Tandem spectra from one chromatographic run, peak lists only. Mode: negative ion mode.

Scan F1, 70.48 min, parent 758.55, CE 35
688.46 4
689.46 2
712.33 100

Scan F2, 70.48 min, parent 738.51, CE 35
279.16 100
280.15 14
458.21 2
476.19 14
477.23 3
694.16 1

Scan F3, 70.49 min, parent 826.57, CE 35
279.11 5
280.23 1
514.93 1
712.34 1
756.26 2
757.25 2
764.35 12
765.42 6
766.34 100
767.36 21
778.01 6
780.05 44
781.24 2

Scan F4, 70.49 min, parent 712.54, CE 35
255.26 6
271.25 6
277.10 18
278.33 2
279.26 1
306.24 2
324.13 1
434.28 2
452.24 3
459.15 1
464.95 1
468.08 1
506.95 2
514.33 1
524.95 2
532.35 100
533.41 26
550.35 44
551.40 7
643.53 2
667.03 1
667.82 1
692.40 3

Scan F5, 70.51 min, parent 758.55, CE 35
688.30 3
689.21 1
712.28 100

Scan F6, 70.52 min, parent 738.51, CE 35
279.17 100
280.28 13
476.23 16
477.34 3
690.98 1
692.88 1

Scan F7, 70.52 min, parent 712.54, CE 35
253.25 1
255.13 6
271.33 12
272.25 1
277.17 22
278.24 5
279.21 3
306.08 1
381.02 1
450.14 1
452.18 4
459.22 5
464.99 2
506.77 2
507.81 2
514.30 1
524.92 4
532.34 100
533.51 15
550.35 54
551.30 8
644.06 1
666.20 1
667.02 1
668.17 1
693.73 1

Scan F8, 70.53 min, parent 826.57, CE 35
279.25 3
280.36 1
756.23 2
757.11 2
757.82 1
764.27 11
765.39 8
766.32 100
767.28 18
778.07 3
779.47 7
780.11 38
781.22 1

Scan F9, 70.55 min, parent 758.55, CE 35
688.34 2
689.35 1
712.33 100
713.16 1

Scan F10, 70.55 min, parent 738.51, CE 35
279.19 100
280.21 16
458.30 2
476.10 15
477.25 2
669.17 1
692.05 1

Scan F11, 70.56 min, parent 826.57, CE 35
279.23 5
280.27 3
712.43 2
756.27 2
757.99 2
764.27 12
765.31 6
766.31 100
767.32 19
778.07 4
779.55 11
780.18 36
781.10 1

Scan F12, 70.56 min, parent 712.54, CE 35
225.09 1
253.15 3
255.26 9
256.36 1
271.33 9
277.23 17
278.01 3
279.35 1
306.17 3
324.23 1
434.39 1
452.14 8
453.23 1
459.31 5
464.92 2
466.92 2
474.09 1
506.94 2
508.04 2
524.73 2
532.32 100
533.38 21
550.37 49
551.40 15
608.11 2
643.41 2
644.50 2
665.91 3
667.14 1

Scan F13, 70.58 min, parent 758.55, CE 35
688.41 3
689.38 2
712.32 100

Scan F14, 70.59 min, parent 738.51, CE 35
279.12 100
280.23 14
458.30 2
476.15 15
477.19 3
668.06 1

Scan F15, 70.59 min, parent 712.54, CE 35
225.10 1
255.29 8
271.26 8
277.19 20
278.29 5
279.38 2
306.21 2
324.22 2
452.31 6
459.23 2
465.24 2
466.15 1
506.87 3
508.07 2
524.97 4
532.41 100
533.54 17
550.35 53
551.36 9
643.35 1
666.79 1

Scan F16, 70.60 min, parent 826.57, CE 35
279.23 4
280.23 1
756.37 3
758.21 3
764.31 12
765.67 10
766.34 100
767.32 8
778.13 6
779.46 8
780.14 37
781.17 1

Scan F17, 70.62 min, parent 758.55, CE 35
688.34 3
689.40 2
712.32 100

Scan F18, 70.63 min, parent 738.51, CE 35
279.19 100
280.27 14
458.27 1
476.15 14
477.29 3
600.64 1

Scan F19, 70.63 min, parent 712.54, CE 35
253.13 1
255.21 7
256.16 2
271.22 9
272.15 2
277.18 20
278.24 2
306.06 2
450.12 2
452.30 5
453.37 2
459.21 4
460.01 2
465.09 1
476.08 1
506.95 1
524.59 2
525.37 2
532.39 100
533.47 20
550.29 49
551.46 10
644.86 2
668.03 1
693.00 1

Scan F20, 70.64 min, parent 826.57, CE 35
279.12 3
280.30 2
712.54 1
756.34 3
758.31 1
764.25 12
766.28 100
767.45 13
778.03 4
779.61 18
780.21 34
781.21 1

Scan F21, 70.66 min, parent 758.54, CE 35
688.42 4
689.53 1
712.29 100

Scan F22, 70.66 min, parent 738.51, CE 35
279.19 100
280.18 18
458.21 2
476.20 15
477.26 3
692.26 1

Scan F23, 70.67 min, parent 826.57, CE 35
279.25 3
280.35 2
756.12 2
757.16 1
758.34 2
764.25 12
766.26 100
767.31 17
777.86 5
779.56 10
780.17 37

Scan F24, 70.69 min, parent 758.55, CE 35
688.31 5
689.32 2
712.27 100

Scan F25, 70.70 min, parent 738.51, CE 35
279.18 100
280.26 13
458.13 1
476.12 13
477.21 3

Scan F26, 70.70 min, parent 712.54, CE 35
224.93 2
253.16 2
255.38 5
270.19 1
271.25 9
277.26 21
278.18 4
279.37 1
306.13 2
452.32 5
459.11 4
460.35 1
465.04 1
474.36 1
506.92 2
514.35 2
524.78 2
532.39 100
533.36 24
550.34 51
551.42 10
625.91 1
642.39 1
665.50 1
666.58 2
667.72 1
669.43 1

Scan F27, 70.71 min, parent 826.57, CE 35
279.21 4
280.30 2
712.40 1
756.30 2
757.41 2
758.31 1
764.40 9
765.54 9
766.35 100
767.30 19
778.03 5
779.34 7
780.15 46

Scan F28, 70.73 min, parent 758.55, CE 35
688.28 3
689.15 2
712.29 100

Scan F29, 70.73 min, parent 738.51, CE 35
279.21 100
280.20 16
458.18 2
476.23 14
477.24 5
600.72 1

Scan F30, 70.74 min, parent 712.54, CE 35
253.37 2
255.22 4
271.15 6
272.06 1
277.17 17
278.17 2
306.24 1
311.94 1
321.89 1
452.21 2
459.27 2
465.56 1
508.02 1
532.38 100
533.46 16
550.42 45
551.39 12
608.90 2
643.78 1
666.47 1

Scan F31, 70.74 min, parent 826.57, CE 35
279.30 2
280.28 2
712.55 2
756.11 2
758.02 1
764.29 12
765.73 15
766.37 100
767.42 12
778.03 5
780.01 57
781.07 1

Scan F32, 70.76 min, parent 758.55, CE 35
688.30 3
689.38 2
710.96 1
712.30 100
713.21 1

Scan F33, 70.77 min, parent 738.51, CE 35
279.16 100
280.29 17
458.13 2
476.12 14
477.17 3
668.31 1

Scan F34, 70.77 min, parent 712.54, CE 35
225.28 2
254.66 1
255.29 9
271.39 7
277.19 21
278.24 2
279.23 3
306.20 2
321.88 1
452.10 3
453.09 1
459.25 2
506.99 2
532.33 100
533.35 22
550.33 61
551.48 7
645.29 1
665.05 1
666.35 1
693.89 2

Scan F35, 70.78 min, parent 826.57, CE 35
279.23 3
280.23 1
712.39 1
756.21 2
757.38 1
758.35 1
764.39 10
766.25 100
767.41 14
777.99 6
779.49 9
780.15 46

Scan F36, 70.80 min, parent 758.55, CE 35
688.34 4
689.32 1
710.78 1
712.26 100

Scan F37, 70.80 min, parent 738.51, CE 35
279.17 100
280.25 14
458.12 2
476.10 15
477.20 2

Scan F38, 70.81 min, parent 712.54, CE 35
225.18 2
253.13 1
255.35 5
271.36 7
277.20 17
278.35 3
279.17 1
306.21 1
322.03 1
452.17 3
459.27 2
504.63 1
506.80 2
508.03 2
524.87 2
532.35 100
533.41 27
550.34 54
551.48 11

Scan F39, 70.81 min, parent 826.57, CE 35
279.24 4
280.29 2
756.15 2
757.12 2
758.11 1
764.30 10
765.57 11
766.34 100
767.31 10
778.03 6
779.46 10
780.11 45

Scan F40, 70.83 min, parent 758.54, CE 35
688.37 3
689.34 2
712.32 100
713.11 1

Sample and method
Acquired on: Thermo Scientific LTQ FT
Accession: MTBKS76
